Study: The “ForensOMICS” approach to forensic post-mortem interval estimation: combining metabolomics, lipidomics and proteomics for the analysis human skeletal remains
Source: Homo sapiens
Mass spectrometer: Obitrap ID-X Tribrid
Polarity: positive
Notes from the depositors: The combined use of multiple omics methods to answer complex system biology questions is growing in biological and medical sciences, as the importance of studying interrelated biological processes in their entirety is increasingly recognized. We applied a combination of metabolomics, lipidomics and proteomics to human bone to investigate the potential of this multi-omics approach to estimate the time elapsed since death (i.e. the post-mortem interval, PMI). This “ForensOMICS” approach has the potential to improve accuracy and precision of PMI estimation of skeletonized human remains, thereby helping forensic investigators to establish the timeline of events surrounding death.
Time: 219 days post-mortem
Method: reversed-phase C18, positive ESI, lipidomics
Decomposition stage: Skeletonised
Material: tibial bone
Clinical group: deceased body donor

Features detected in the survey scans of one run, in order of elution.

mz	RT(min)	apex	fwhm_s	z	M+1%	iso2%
833.638	8.96	3.0e5	15	-	-	-
779.048	8.96	2.7e5	8	-	-	-
510.033	8.96	2.5e5	7	3	80	-
775.705	8.96	2.0e5	14	-	-	-
550.920	8.96	1.9e5	7	-	-	-
642.603	8.97	3.0e5	6	-	-	-
680.806	8.99	2.2e5	16	-	-	-
818.685	9.01	2.6e5	9	-	-	-
670.649	9.02	7.5e5	5	1	41	-
809.649	9.02	4.1e5	4	1	35	-
784.664	9.02	3.6e5	4	1	67	-
812.659	9.02	3.3e5	6	-	-	-
627.436	9.02	2.4e5	9	3	58	-
614.547	9.02	1.7e5	7	-	-	-
590.547	9.02	1.7e5	5	-	-	-
485.356	9.02	1.7e5	6	-	-	-
699.591	9.03	4.8e5	5	1	45	-
826.675	9.03	4.6e5	5	1	59	-
756.633	9.03	3.9e5	4	1	43	-
554.059	9.03	3.7e5	9	-	-	-
577.565	9.03	3.3e5	5	1	43	-
721.573	9.03	2.2e5	5	-	-	-
470.852	9.03	2.0e5	28	-	-	-
749.604	9.03	1.7e5	5	-	-	-
728.626	9.04	7.3e5	4	-	-	-
744.649	9.04	4.4e5	6	1	54	-
1038.775	9.04	2.0e5	23	-	-	-
711.626	9.04	1.9e5	6	-	-	-
606.583	9.04	1.8e5	6	-	-	-
755.658	9.04	1.8e5	2	-	-	-
968.165	9.04	1.6e5	5	2	67	-
580.426	9.05	6.1e5	4	-	-	-
782.648	9.05	4.6e5	5	1	65	-
528.406	9.05	4.6e5	6	-	-	-
800.660	9.05	3.4e5	6	1	67	-
665.796	9.05	2.5e5	6	-	-	-
612.760	9.05	2.5e5	18	-	-	-
782.686	9.05	2.5e5	4	-	-	-
564.071	9.05	2.2e5	6	-	-	-
801.060	9.05	2.2e5	29	-	-	-
